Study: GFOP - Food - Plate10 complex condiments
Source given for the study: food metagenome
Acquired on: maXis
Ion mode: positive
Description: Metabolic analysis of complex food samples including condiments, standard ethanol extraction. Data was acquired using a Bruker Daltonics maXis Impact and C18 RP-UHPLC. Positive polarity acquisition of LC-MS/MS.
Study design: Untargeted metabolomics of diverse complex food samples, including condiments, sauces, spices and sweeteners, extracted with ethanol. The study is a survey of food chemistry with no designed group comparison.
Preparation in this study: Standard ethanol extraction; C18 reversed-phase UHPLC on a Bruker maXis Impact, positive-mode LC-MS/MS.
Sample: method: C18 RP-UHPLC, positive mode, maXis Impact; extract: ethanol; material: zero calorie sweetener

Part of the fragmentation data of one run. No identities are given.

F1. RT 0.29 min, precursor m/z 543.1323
• m/z:543.1326 h:0.77
• m/z:367.1059 h:0.02
• m/z:366.1107 h:0.10
• m/z:365.1056 h:1.00
• m/z:362.0965 h:0.06
• m/z:281.0717 h:0.12
• m/z:273.0850 h:0.03
• m/z:272.0653 h:0.06

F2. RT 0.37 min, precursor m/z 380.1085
• m/z:290.0769 h:0.02
• m/z:221.0599 h:0.04
• m/z:219.0179 h:0.04
• m/z:209.0494 h:0.05
• m/z:204.0565 h:0.04
• m/z:203.0529 h:1.00
• m/z:203.0085 h:0.02
• m/z:200.0447 h:0.31
• m/z:191.0392 h:0.19
• m/z:182.0339 h:0.02
• m/z:177.0059 h:0.04
• m/z:170.0335 h:0.06
• m/z:164.0341 h:0.03
• m/z:161.0288 h:0.06
• m/z:158.9961 h:0.03
• m/z:155.0284 h:0.05
• m/z:152.0220 h:0.03
• m/z:149.0271 h:0.03

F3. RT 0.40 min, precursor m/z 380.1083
• m/z:297.9891 h:0.03
• m/z:221.0619 h:0.03
• m/z:219.0178 h:0.03
• m/z:209.0484 h:0.03
• m/z:204.0541 h:0.04
• m/z:203.0527 h:1.00
• m/z:200.0445 h:0.23
• m/z:191.0392 h:0.12
• m/z:182.0342 h:0.02
• m/z:177.0069 h:0.05
• m/z:170.0352 h:0.05
• m/z:161.0288 h:0.04
• m/z:158.9958 h:0.03
• m/z:155.0273 h:0.03
• m/z:152.0251 h:0.02

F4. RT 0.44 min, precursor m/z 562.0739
• m/z:402.0199 h:0.03
• m/z:401.0217 h:0.03
• m/z:400.0229 h:0.22
• m/z:382.0104 h:0.13
• m/z:358.0124 h:0.06
• m/z:340.9990 h:0.02
• m/z:339.9993 h:0.20
• m/z:321.9906 h:0.07
• m/z:299.9870 h:0.06
• m/z:298.9971 h:0.06
• m/z:297.9903 h:1.00
• m/z:281.9778 h:0.04
• m/z:280.9832 h:0.03
• m/z:279.9792 h:0.33
• m/z:273.9875 h:0.03
• m/z:261.9680 h:0.09
• m/z:255.9820 h:0.07
• m/z:239.9863 h:0.02
• m/z:234.9945 h:0.02
• m/z:219.0183 h:0.07
• m/z:209.0531 h:0.02
• m/z:203.9669 h:0.03
• m/z:200.0441 h:0.13
• m/z:195.0146 h:0.03
• m/z:177.0069 h:0.07
• m/z:174.9677 h:0.05
• m/z:158.9970 h:0.08

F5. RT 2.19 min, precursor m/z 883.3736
• m/z:297.1344 h:0.02
• m/z:296.1323 h:0.16
• m/z:295.1292 h:1.00
• m/z:277.1185 h:0.09
• m/z:263.1031 h:0.04
• m/z:260.0919 h:0.07
• m/z:236.1115 h:0.02
• m/z:235.1079 h:0.17
• m/z:180.1019 h:0.17

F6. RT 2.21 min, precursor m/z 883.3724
• m/z:296.1323 h:0.17
• m/z:295.1292 h:1.00
• m/z:277.1185 h:0.09
• m/z:263.1029 h:0.04
• m/z:260.0921 h:0.07
• m/z:245.0921 h:0.02
• m/z:236.1111 h:0.03
• m/z:235.1078 h:0.17
• m/z:181.1056 h:0.02
• m/z:180.1021 h:0.18

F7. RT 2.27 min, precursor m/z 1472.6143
• m/z:590.2534 h:0.03
• m/z:589.2506 h:0.11
• m/z:297.1341 h:0.02
• m/z:296.1322 h:0.15
• m/z:295.1292 h:1.00
• m/z:277.1182 h:0.03
• m/z:235.1081 h:0.03
• m/z:180.1021 h:0.03

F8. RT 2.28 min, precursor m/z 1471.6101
• m/z:590.2530 h:0.03
• m/z:589.2515 h:0.11
• m/z:297.1350 h:0.02
• m/z:296.1324 h:0.16
• m/z:295.1293 h:1.00
• m/z:277.1187 h:0.03
• m/z:235.1078 h:0.03
• m/z:180.1018 h:0.03

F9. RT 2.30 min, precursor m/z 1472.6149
• m/z:590.2540 h:0.03
• m/z:589.2520 h:0.10
• m/z:296.1325 h:0.16
• m/z:295.1293 h:1.00
• m/z:277.1188 h:0.03
• m/z:235.1081 h:0.03
• m/z:180.1022 h:0.03

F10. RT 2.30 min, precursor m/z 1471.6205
• m/z:590.2540 h:0.03
• m/z:589.2512 h:0.11
• m/z:296.1327 h:0.16
• m/z:295.1293 h:1.00
• m/z:277.1191 h:0.03
• m/z:235.1081 h:0.03
• m/z:180.1024 h:0.03

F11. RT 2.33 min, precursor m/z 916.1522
• m/z:627.1976 h:0.05
• m/z:623.0324 h:0.06
• m/z:622.0300 h:0.40
• m/z:351.0867 h:0.02
• m/z:297.1358 h:0.03
• m/z:296.1323 h:0.16
• m/z:295.1293 h:1.00
• m/z:278.1149 h:0.02
• m/z:277.1187 h:0.13
• m/z:263.1033 h:0.05
• m/z:261.0949 h:0.02
• m/z:260.0913 h:0.14
• m/z:245.0927 h:0.04
• m/z:236.1099 h:0.04
• m/z:235.1081 h:0.33
• m/z:200.0704 h:0.03
• m/z:181.1054 h:0.04
• m/z:180.1024 h:0.37
• m/z:120.0817 h:0.03

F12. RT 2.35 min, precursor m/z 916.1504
• m/z:627.1977 h:0.05
• m/z:623.0326 h:0.06
• m/z:622.0294 h:0.40
• m/z:351.0874 h:0.03
• m/z:296.1323 h:0.16
• m/z:295.1292 h:1.00
• m/z:278.1193 h:0.02
• m/z:277.1192 h:0.14
• m/z:263.1018 h:0.06
• m/z:261.0947 h:0.02
• m/z:260.0919 h:0.13
• m/z:245.0918 h:0.03
• m/z:236.1102 h:0.04
• m/z:235.1082 h:0.35
• m/z:200.0708 h:0.02
• m/z:181.1044 h:0.04
• m/z:180.1021 h:0.34
• m/z:120.0809 h:0.03
